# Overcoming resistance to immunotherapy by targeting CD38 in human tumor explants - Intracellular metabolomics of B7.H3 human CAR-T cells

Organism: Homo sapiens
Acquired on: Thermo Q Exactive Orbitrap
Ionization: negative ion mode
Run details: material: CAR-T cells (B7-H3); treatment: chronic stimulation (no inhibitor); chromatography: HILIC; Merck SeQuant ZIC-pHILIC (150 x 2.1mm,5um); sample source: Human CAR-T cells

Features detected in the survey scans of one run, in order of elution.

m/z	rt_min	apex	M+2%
157.014	4.62	2.9e5	-
151.003	4.64	1.6e6	-
115.070	4.64	1.1e6	-
391.014	4.64	7.5e5	-
135.030	4.64	5.0e5	-
433.062	4.64	4.2e5	-
125.024	4.64	4.0e5	-
227.019	4.66	2.0e6	-
269.030	4.66	9.6e5	-
443.063	4.66	6.6e5	-
174.017	4.66	3.3e5	-
302.051	4.66	1.9e5	-
166.051	4.68	3.2e5	-
213.040	4.68	2.3e5	-
347.042	4.68	1.8e5	-
477.052	4.70	2.0e6	-
288.044	4.70	1.9e6	-
117.019	4.70	1.3e6	-
189.004	4.70	1.2e6	-
85.029	4.70	1.1e6	-
221.030	4.70	8.7e5	-
639.151	4.70	6.4e5	-
225.040	4.70	6.0e5	-
319.030	4.70	5.8e5	-
575.089	4.70	5.7e5	-
183.029	4.70	4.3e5	-
240.051	4.70	3.9e5	-
185.009	4.70	3.8e5	-
468.991	4.70	3.2e5	-
321.046	4.70	2.4e5	-
221.066	4.72	1.1e6	-
210.040	4.72	1.0e6	-
139.003	4.72	3.7e5	-
529.094	4.72	3.7e5	-
390.018	4.72	1.9e5	-
183.006	4.72	1.9e5	-
157.052	4.74	2.0e6	-
120.056	4.74	1.7e6	-
159.067	4.74	1.7e6	-
124.051	4.74	1.6e6	-
150.067	4.74	1.5e6	-
125.035	4.74	1.5e6	-
147.067	4.74	1.5e6	-
108.020	4.74	1.5e6	-
149.046	4.74	1.5e6	-
107.025	4.74	1.4e6	-
202.073	4.74	1.4e6	-
137.035	4.74	1.4e6	-
161.047	4.74	1.4e6	-
189.078	4.74	1.4e6	-
119.025	4.74	1.4e6	-
83.025	4.74	1.4e6	-
162.067	4.74	1.3e6	-
111.020	4.74	1.3e6	-
166.062	4.74	1.3e6	-
130.041	4.74	1.3e6	-
177.078	4.74	1.2e6	-
186.078	4.74	1.2e6	-
164.046	4.74	1.2e6	-
152.046	4.74	1.2e6	-
187.062	4.74	1.1e6	-
154.947	4.74	1.1e6	-
95.025	4.74	1.1e6	-
172.062	4.74	1.0e6	-
110.036	4.74	1.0e6	-
173.046	4.74	1.0e6	-
82.041	4.74	9.9e5	-
178.062	4.74	9.5e5	-
91.030	4.74	9.3e5	-
214.073	4.74	9.0e5	-
123.020	4.74	8.7e5	-
216.089	4.74	8.4e5	-
138.067	4.74	8.4e5	-
113.035	4.74	8.4e5	-
105.046	4.74	8.3e5	-
146.036	4.74	8.2e5	-
150.031	4.74	8.2e5	-
160.051	4.74	8.1e5	-
201.078	4.74	8.0e5	-
198.078	4.74	8.0e5	-
200.094	4.74	8.0e5	-
173.083	4.74	7.8e5	-
133.040	4.74	7.5e5	-
176.046	4.74	7.4e5	-
97.040	4.74	7.3e5	-
120.020	4.74	7.3e5	-
184.062	4.74	7.1e5	-
92.025	4.74	6.7e5	-
188.057	4.74	6.5e5	-
162.031	4.74	6.3e5	-
146.072	4.74	6.3e5	-
213.088	4.74	6.1e5	-
127.051	4.74	6.1e5	-
200.057	4.74	6.1e5	-
99.020	4.74	6.0e5	-
177.041	4.74	6.0e5	-
158.047	4.74	5.8e5	-
159.031	4.74	5.6e5	-
331.048	4.74	5.5e5	-
149.035	4.74	5.4e5	-
167.046	4.74	5.3e5	-
114.019	4.74	5.2e5	-
135.020	4.74	4.7e5	-
210.078	4.74	4.7e5	-
185.083	4.74	4.6e5	-
112.040	4.74	4.5e5	-
158.036	4.74	4.5e5	-
180.077	4.74	4.4e5	-
112.004	4.74	4.3e5	-
189.041	4.74	4.2e5	-
167.057	4.74	4.1e5	-
313.037	4.74	3.8e5	-
96.009	4.74	3.8e5	-
199.062	4.74	3.7e5	-
93.009	4.74	3.6e5	-
119.035	4.74	3.4e5	-
90.009	4.74	3.3e5	-
409.025	4.74	3.2e5	-
187.025	4.74	3.0e5	-
216.052	4.74	3.0e5	-
194.939	4.74	2.8e5	-
276.072	4.74	2.7e5	-
136.999	4.74	2.7e5	-
82.030	4.74	2.6e5	-
242.067	4.74	2.4e5	-
201.021	4.74	2.3e5	-
186.041	4.74	2.1e5	-
246.062	4.74	2.1e5	-
213.051	4.74	2.0e5	-
193.036	4.74	2.0e5	-
171.030	4.78	7.6e5	-
337.067	4.78	3.5e5	-
328.980	4.78	2.1e5	-
309.108	4.80	2.4e5	-
153.019	4.82	4.5e5	-
161.009	4.85	3.8e5	-
113.024	4.85	3.4e5	-
242.030	4.85	2.4e5	-
454.066	4.85	1.9e5	-
141.019	4.87	4.2e5	-
350.036	4.87	4.2e5	-
442.079	4.87	3.6e5	-
243.062	4.87	3.2e5	-
284.041	4.87	2.8e5	-
173.095	4.89	1.7e6	-
156.075	4.89	5.9e5	-
199.024	4.89	5.4e5	-
254.078	4.89	4.9e5	-
147.045	4.91	2.5e5	-
405.057	4.91	1.9e5	-
479.069	4.93	1.9e5	-
317.051	4.95	3.4e5	-
258.061	4.97	8.5e5	-
166.018	4.97	7.4e5	-
197.009	4.97	5.0e5	-
207.044	4.97	3.7e5	-
173.009	4.99	8.6e5	-
345.063	4.99	5.1e5	-
273.072	4.99	4.4e5	-
181.050	4.99	2.6e5	-
156.030	4.99	2.1e5	-
132.056	5.03	1.2e6	-
232.924	5.03	8.8e5	-
145.052	5.03	8.6e5	-
121.052	5.03	6.1e5	-
163.062	5.03	6.0e5	-
171.067	5.03	5.7e5	-
148.051	5.03	5.3e5	-
118.041	5.03	5.0e5	-
133.052	5.03	4.9e5	-
175.062	5.03	3.8e5	-
130.041	5.03	3.1e5	-
147.067	5.03	3.0e5	-
292.891	5.03	3.0e5	-
189.078	5.03	2.8e5	-
177.078	5.03	2.8e5	-
127.040	5.03	2.1e5	-
190.018	5.05	2.6e5	-
371.002	5.05	1.9e5	-
277.056	5.11	3.5e5	-
293.051	5.11	3.4e5	-
330.063	5.11	2.1e5	-
169.062	5.13	4.2e5	-
185.093	5.13	4.2e5	-
292.140	5.13	3.7e5	-
211.072	5.14	7.8e5	-
132.056	5.14	7.2e5	-
121.052	5.14	4.6e5	-
327.996	5.20	5.0e5	-
182.046	5.20	2.9e5	-
170.997	5.20	2.7e5	-
197.056	5.20	2.2e5	-
100.040	5.22	4.6e5	-
71.014	5.24	6.9e5	-
365.062	5.24	4.2e5	-
153.067	5.26	1.1e6	-
135.031	5.26	9.6e5	-
301.084	5.26	4.9e5	-
241.035	5.26	4.4e5	-
88.040	5.26	3.9e5	-
